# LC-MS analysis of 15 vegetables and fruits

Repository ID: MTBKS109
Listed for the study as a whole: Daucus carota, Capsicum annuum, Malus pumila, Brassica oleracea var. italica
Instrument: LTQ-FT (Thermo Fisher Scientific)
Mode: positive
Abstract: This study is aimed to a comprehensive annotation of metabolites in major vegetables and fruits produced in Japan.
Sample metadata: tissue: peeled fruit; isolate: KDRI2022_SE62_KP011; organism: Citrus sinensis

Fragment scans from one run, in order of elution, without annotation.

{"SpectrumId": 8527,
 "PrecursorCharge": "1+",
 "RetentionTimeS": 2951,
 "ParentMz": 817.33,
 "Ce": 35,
 "m_z": [285.13, 310.58, 349.16, 369.23, 424.94, 429.20, 431.49, 468.94, 509.39, 536.35, 552.13, 568.67, 583.17, 596.61, 609.15, 614.91, 635.54, 655.18, 683.43, 716.11, 719.80, 721.02, 737.89, 746.14, 763.84, 773.40, 798.48, 799.61],
 "int": [132, 216, 102, 386, 209, 84, 226, 399, 160, 655, 230, 158, 84, 385, 98, 273, 110, 1000, 145, 183, 153, 248, 170, 183, 159, 97, 280, 344]}

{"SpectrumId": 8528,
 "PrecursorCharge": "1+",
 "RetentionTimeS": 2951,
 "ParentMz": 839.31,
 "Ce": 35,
 "m_z": [273.18, 296.93, 307.66, 326.61, 345.10, 371.22, 387.09, 387.72, 415.86, 431.12, 436.28, 452.38, 468.71, 479.02, 485.22, 530.36, 537.33, 590.43, 627.33, 632.99, 676.55, 677.47, 749.71, 777.44, 778.84, 795.15, 820.60, 822.01],
 "int": [229, 128, 94, 141, 418, 297, 1000, 138, 100, 626, 127, 249, 217, 209, 134, 134, 171, 682, 80, 87, 615, 424, 352, 295, 317, 87, 720, 141]}

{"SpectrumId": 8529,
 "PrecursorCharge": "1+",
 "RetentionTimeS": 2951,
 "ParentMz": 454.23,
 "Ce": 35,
 "m_z": [143.05, 160.99, 212.91, 231.15, 372.50, 373.13, 390.86, 408.59, 418.50, 435.50, 436.40, 437.20, 444.86],
 "int": [248, 1000, 72, 80, 85, 90, 467, 33, 35, 30, 148, 60, 79]}

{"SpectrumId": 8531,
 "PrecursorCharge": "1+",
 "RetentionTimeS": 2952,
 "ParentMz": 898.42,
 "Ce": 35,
 "m_z": [357.23, 469.93, 515.25, 525.48, 542.20, 543.33, 567.44, 584.31, 656.20, 671.32, 673.28, 695.36, 725.44, 742.50, 752.44, 753.38, 770.30, 781.28, 783.44, 787.45, 799.45, 853.38, 863.46, 864.45, 870.52, 880.42, 881.40],
 "int": [32, 46, 44, 34, 33, 122, 31, 90, 83, 312, 217, 199, 37, 133, 36, 51, 208, 41, 43, 73, 72, 60, 134, 85, 363, 560, 1000]}

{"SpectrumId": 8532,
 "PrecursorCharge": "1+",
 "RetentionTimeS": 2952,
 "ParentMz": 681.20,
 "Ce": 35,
 "m_z": [375.19],
 "int": [1000]}

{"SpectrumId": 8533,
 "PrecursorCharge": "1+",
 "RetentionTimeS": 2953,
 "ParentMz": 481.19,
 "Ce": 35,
 "m_z": [215.18, 226.92, 242.91, 260.16, 265.25, 270.99, 288.82, 291.20, 317.43, 319.15, 337.12, 347.41, 349.31, 353.07, 360.53, 375.05, 389.01, 419.43, 421.45, 424.17, 436.20, 437.34, 450.84, 463.21, 465.06],
 "int": [38, 31, 38, 33, 54, 151, 51, 59, 33, 1000, 62, 95, 156, 55, 67, 61, 49, 71, 35, 34, 107, 246, 32, 348, 52]}

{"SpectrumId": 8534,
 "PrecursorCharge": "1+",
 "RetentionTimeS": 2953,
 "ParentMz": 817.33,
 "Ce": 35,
 "m_z": [255.04, 297.23, 303.09, 351.14, 427.15, 459.47, 477.12, 500.67, 509.37, 519.14, 531.32, 537.40, 551.18, 559.36, 562.62, 600.36, 607.27, 616.48, 631.16, 655.22, 665.49, 669.17, 670.43, 730.40, 755.23, 763.85, 773.87, 799.34],
 "int": [193, 221, 145, 222, 60, 103, 225, 89, 125, 100, 126, 57, 57, 104, 103, 218, 287, 90, 328, 1000, 78, 94, 89, 90, 170, 440, 60, 300]}

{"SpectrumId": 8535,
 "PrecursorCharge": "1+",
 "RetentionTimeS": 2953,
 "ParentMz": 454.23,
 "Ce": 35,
 "m_z": [143.00, 160.90, 174.63, 230.99, 241.27, 245.24, 292.29, 322.32, 341.13, 363.14, 372.79, 382.56, 390.96, 410.72, 426.23, 435.51, 436.34, 444.73],
 "int": [313, 1000, 39, 91, 31, 35, 43, 34, 42, 33, 238, 43, 326, 67, 35, 92, 130, 65]}

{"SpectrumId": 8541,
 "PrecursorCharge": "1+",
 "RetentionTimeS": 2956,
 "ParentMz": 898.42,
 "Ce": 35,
 "m_z": [357.23, 470.23, 542.57, 543.38, 584.32, 654.32, 656.42, 671.28, 673.40, 694.77, 695.46, 712.44, 725.37, 742.35, 752.65, 753.44, 770.48, 782.43, 783.33, 787.37, 799.37, 853.30, 854.55, 863.43, 864.50, 870.50, 880.58, 881.50],
 "int": [61, 31, 73, 94, 113, 33, 75, 292, 223, 40, 177, 35, 48, 202, 41, 56, 154, 31, 32, 76, 135, 73, 31, 211, 104, 376, 864, 1000]}

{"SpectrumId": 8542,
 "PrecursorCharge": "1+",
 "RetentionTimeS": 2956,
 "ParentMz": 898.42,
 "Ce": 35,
 "m_z": [357.17, 515.20, 525.33, 542.28, 543.24, 584.31, 656.32, 671.34, 672.38, 673.35, 674.30, 695.27, 696.38, 742.38, 770.37, 771.36, 787.36, 799.32, 800.37, 853.34, 863.40, 864.41, 865.54, 870.43, 871.50, 880.70, 881.47, 882.38],
 "int": [60, 56, 55, 50, 136, 92, 69, 333, 101, 200, 57, 199, 49, 159, 166, 64, 63, 85, 62, 70, 126, 142, 47, 302, 105, 821, 1000, 434]}

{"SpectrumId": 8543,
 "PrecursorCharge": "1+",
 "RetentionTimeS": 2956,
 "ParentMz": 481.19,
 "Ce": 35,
 "m_z": [225.41, 227.16, 270.98, 274.90, 277.70, 302.98, 305.11, 319.25, 321.23, 357.21, 362.19, 373.24, 391.11, 395.25, 403.15, 408.43, 417.59, 421.04, 422.89, 437.13, 453.20, 453.95, 462.61, 463.40, 464.44, 466.95, 471.91, 473.27],
 "int": [93, 69, 365, 38, 87, 94, 44, 1000, 82, 98, 64, 43, 83, 111, 41, 56, 101, 90, 123, 424, 58, 59, 72, 666, 276, 316, 296, 50]}

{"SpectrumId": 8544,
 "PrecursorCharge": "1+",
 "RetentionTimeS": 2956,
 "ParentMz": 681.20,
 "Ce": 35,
 "m_z": [360.21, 375.17, 476.60],
 "int": [35, 1000, 37]}

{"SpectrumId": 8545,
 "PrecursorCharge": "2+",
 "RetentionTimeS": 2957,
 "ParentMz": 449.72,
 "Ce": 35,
 "m_z": [159.08, 186.90, 328.09, 338.29, 356.18, 398.58, 400.27, 405.24, 427.04, 431.25, 433.16, 435.72, 440.97, 441.91, 543.33, 671.29, 712.44, 742.44, 782.14, 799.47],
 "int": [36, 52, 53, 47, 124, 38, 542, 96, 177, 57, 37, 625, 43, 39, 219, 57, 168, 73, 37, 1000]}

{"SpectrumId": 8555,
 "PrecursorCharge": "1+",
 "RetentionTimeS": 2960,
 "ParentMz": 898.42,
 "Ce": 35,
 "m_z": [357.22, 374.28, 470.12, 542.25, 543.23, 564.08, 584.42, 654.37, 656.44, 671.32, 673.25, 695.29, 725.36, 742.35, 752.22, 753.40, 769.71, 770.43, 781.46, 783.43, 787.45, 799.45, 853.41, 863.43, 864.49, 870.43, 880.57, 881.42],
 "int": [39, 45, 41, 53, 141, 53, 66, 35, 92, 315, 206, 210, 52, 215, 55, 71, 44, 147, 34, 54, 86, 96, 87, 239, 101, 348, 841, 1000]}

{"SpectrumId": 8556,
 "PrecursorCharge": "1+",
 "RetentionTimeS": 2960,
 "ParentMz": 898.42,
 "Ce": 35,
 "m_z": [542.34, 543.24, 544.24, 584.31, 656.50, 671.34, 672.46, 673.38, 674.40, 695.28, 696.44, 725.36, 742.32, 743.44, 770.40, 771.45, 783.46, 787.45, 799.37, 853.27, 863.41, 864.42, 865.39, 870.43, 871.42, 880.47, 881.42, 882.49],
 "int": [41, 97, 33, 73, 60, 250, 98, 147, 49, 193, 41, 38, 116, 33, 127, 55, 45, 53, 72, 59, 117, 115, 32, 230, 114, 472, 1000, 321]}

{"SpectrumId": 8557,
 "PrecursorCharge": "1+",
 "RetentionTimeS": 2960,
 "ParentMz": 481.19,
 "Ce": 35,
 "m_z": [230.71, 233.07, 251.06, 285.10, 289.23, 301.32, 305.15, 319.24, 321.48, 342.93, 353.38, 357.23, 361.42, 375.25, 393.16, 415.96, 417.45, 419.16, 421.67, 422.55, 432.14, 435.19, 437.37, 454.66, 462.23, 463.24, 464.08, 472.62],
 "int": [80, 74, 83, 208, 64, 195, 61, 604, 162, 82, 101, 59, 73, 533, 345, 154, 73, 153, 178, 223, 434, 117, 418, 113, 77, 1000, 79, 571]}

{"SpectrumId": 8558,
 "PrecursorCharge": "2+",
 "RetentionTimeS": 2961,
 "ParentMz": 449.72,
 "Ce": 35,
 "m_z": [159.07, 187.07, 318.15, 339.02, 356.23, 371.77, 386.36, 400.17, 400.83, 405.22, 427.26, 432.01, 432.80, 435.69, 440.85, 543.22, 671.33, 673.37, 712.36, 742.32, 767.72, 782.52, 799.34],
 "int": [59, 38, 42, 51, 112, 50, 33, 588, 33, 30, 55, 48, 33, 367, 50, 256, 59, 44, 180, 71, 48, 42, 1000]}

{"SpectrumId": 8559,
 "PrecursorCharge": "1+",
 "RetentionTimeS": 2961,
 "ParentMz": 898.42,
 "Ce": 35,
 "m_z": [543.31, 544.24, 585.34, 657.42, 671.47, 672.34, 673.32, 674.36, 675.34, 695.38, 696.34, 697.34, 743.21, 744.41, 754.37, 770.63, 771.39, 788.40, 800.40, 854.21, 855.38, 864.45, 865.44, 871.40, 872.48, 881.42, 882.39, 883.47],
 "int": [61, 63, 59, 49, 83, 179, 101, 122, 36, 52, 119, 43, 102, 43, 44, 36, 119, 40, 59, 40, 46, 101, 129, 180, 79, 459, 1000, 340]}

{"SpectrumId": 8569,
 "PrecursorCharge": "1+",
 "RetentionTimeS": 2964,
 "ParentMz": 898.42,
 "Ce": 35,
 "m_z": [543.24, 544.18, 584.31, 656.34, 671.29, 672.30, 673.29, 674.39, 695.28, 696.39, 725.33, 742.40, 743.41, 753.38, 770.41, 771.46, 783.36, 787.34, 799.38, 853.29, 863.42, 864.35, 865.43, 870.38, 871.48, 880.59, 881.45, 882.40],
 "int": [118, 35, 72, 63, 275, 94, 183, 59, 184, 46, 34, 123, 48, 43, 151, 52, 40, 47, 53, 55, 107, 140, 47, 207, 125, 695, 1000, 360]}

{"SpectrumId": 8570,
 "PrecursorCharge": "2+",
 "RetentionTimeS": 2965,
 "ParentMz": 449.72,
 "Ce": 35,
 "m_z": [159.11, 187.15, 226.38, 318.19, 338.13, 356.29, 400.19, 413.22, 431.14, 435.72, 543.30, 581.32, 671.29, 673.13, 712.31, 742.23, 799.33],
 "int": [71, 30, 30, 35, 49, 109, 484, 39, 31, 470, 159, 49, 75, 63, 149, 32, 1000]}

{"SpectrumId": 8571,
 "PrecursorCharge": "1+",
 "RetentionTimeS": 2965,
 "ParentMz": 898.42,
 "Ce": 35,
 "m_z": [543.27, 544.26, 585.40, 657.37, 671.28, 672.33, 673.36, 674.32, 675.38, 695.39, 696.35, 697.31, 743.43, 744.42, 770.59, 771.39, 772.30, 784.39, 800.39, 854.28, 864.41, 865.40, 866.50, 871.42, 872.35, 881.41, 882.40, 883.35],
 "int": [56, 60, 52, 46, 73, 212, 140, 131, 46, 51, 128, 71, 103, 48, 46, 120, 61, 41, 51, 52, 97, 122, 56, 220, 113, 470, 1000, 447]}

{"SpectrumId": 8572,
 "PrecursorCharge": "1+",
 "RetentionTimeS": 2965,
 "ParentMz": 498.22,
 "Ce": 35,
 "m_z": [145.94, 146.89, 160.81, 163.05, 177.00, 205.04, 270.75, 289.07, 298.19, 306.93, 318.81, 355.11, 393.06, 420.74, 422.06, 422.83, 426.45, 434.11, 437.28, 439.44, 462.06, 462.85, 470.30, 474.67, 480.84, 483.08],
 "int": [35, 60, 102, 76, 118, 33, 58, 84, 35, 352, 83, 130, 218, 105, 39, 30, 43, 45, 166, 70, 83, 166, 36, 32, 1000, 41]}

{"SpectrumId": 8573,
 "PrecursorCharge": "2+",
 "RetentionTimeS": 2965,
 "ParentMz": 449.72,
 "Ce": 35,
 "m_z": [159.08, 226.20, 318.20, 356.21, 371.82, 400.31, 427.33, 435.70, 436.33, 441.03, 543.22, 544.31, 581.37, 584.42, 671.29, 673.47, 712.30, 713.38, 742.35, 782.19, 799.39, 800.36],
 "int": [67, 33, 44, 157, 42, 663, 116, 434, 184, 147, 260, 67, 38, 38, 47, 46, 219, 51, 59, 42, 1000, 358]}

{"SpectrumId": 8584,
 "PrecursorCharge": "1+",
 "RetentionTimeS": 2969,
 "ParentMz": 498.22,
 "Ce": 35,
 "m_z": [148.03, 159.09, 160.93, 162.92, 177.03, 177.98, 200.01, 201.28, 213.03, 234.24, 307.07, 318.87, 337.18, 347.16, 348.32, 355.10, 392.63, 393.33, 403.17, 418.00, 428.47, 437.28, 438.65, 446.36, 454.34, 463.06, 480.53, 481.33],
 "int": [93, 50, 90, 172, 206, 82, 46, 92, 42, 53, 377, 62, 98, 56, 69, 61, 69, 130, 75, 67, 74, 143, 154, 86, 283, 113, 1000, 423]}

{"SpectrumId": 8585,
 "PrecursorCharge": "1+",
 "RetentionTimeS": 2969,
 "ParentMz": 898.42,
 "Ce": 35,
 "m_z": [543.24, 544.24, 585.32, 656.42, 671.29, 672.31, 673.33, 674.24, 675.18, 696.38, 697.46, 743.41, 744.36, 770.60, 771.45, 772.36, 784.42, 800.40, 854.47, 855.40, 864.61, 865.40, 866.39, 871.42, 872.45, 881.55, 882.46, 883.36],
 "int": [61, 58, 42, 58, 48, 210, 153, 137, 59, 104, 70, 107, 95, 53, 135, 75, 73, 66, 42, 49, 90, 118, 69, 172, 170, 487, 1000, 563]}

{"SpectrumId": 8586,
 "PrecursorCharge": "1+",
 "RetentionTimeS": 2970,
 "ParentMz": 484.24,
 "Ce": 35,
 "m_z": [160.04, 171.26, 196.28, 199.08, 218.25, 233.14, 289.43, 297.13, 306.96, 316.48, 322.42, 324.05, 327.88, 338.14, 382.44, 396.22, 411.51, 414.77, 421.46, 441.26, 449.07, 452.32, 456.25, 457.94, 466.17, 467.37, 475.76, 476.61],
 "int": [130, 681, 188, 138, 232, 188, 113, 346, 159, 171, 406, 159, 385, 170, 301, 188, 369, 312, 228, 154, 140, 504, 508, 142, 1000, 552, 125, 113]}

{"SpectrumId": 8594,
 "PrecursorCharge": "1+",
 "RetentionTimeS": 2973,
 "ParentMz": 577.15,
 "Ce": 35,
 "m_z": [247.05, 271.15, 324.12, 325.04, 328.11, 329.21, 388.45, 414.39, 415.21, 435.15, 457.14, 470.34, 471.38, 514.43, 517.09, 530.54, 532.30, 533.32, 541.21, 558.52, 559.36],
 "int": [63, 70, 60, 51, 137, 44, 32, 80, 78, 43, 32, 37, 49, 78, 87, 96, 1000, 301, 33, 245, 150]}

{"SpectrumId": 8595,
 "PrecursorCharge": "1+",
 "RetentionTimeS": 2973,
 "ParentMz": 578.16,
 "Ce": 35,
 "m_z": [177.05, 178.12, 271.07, 311.08, 324.33, 328.45, 329.40, 330.33, 354.04, 393.15, 397.19, 416.22, 435.16, 437.01, 487.55, 515.27, 517.52, 527.85, 532.28, 533.30, 534.50, 540.91, 542.26, 542.97, 549.26, 559.24, 560.26, 561.11],
 "int": [97, 129, 231, 91, 151, 118, 181, 117, 139, 112, 158, 319, 109, 94, 94, 122, 125, 93, 200, 1000, 164, 92, 196, 120, 123, 626, 496, 161]}

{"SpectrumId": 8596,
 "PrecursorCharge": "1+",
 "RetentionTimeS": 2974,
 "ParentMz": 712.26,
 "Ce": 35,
 "m_z": [694.20],
 "int": [1000]}

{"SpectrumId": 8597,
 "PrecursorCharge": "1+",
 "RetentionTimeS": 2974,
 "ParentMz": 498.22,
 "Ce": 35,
 "m_z": [144.90, 230.86, 248.46, 265.99, 289.05, 290.27, 292.05, 307.09, 319.06, 323.12, 355.34, 393.04, 434.19, 436.01, 452.43, 454.35, 457.11, 462.96, 469.84, 475.00, 480.67],
 "int": [31, 44, 54, 82, 44, 34, 83, 176, 140, 33, 65, 142, 41, 35, 68, 185, 52, 50, 147, 35, 1000]}
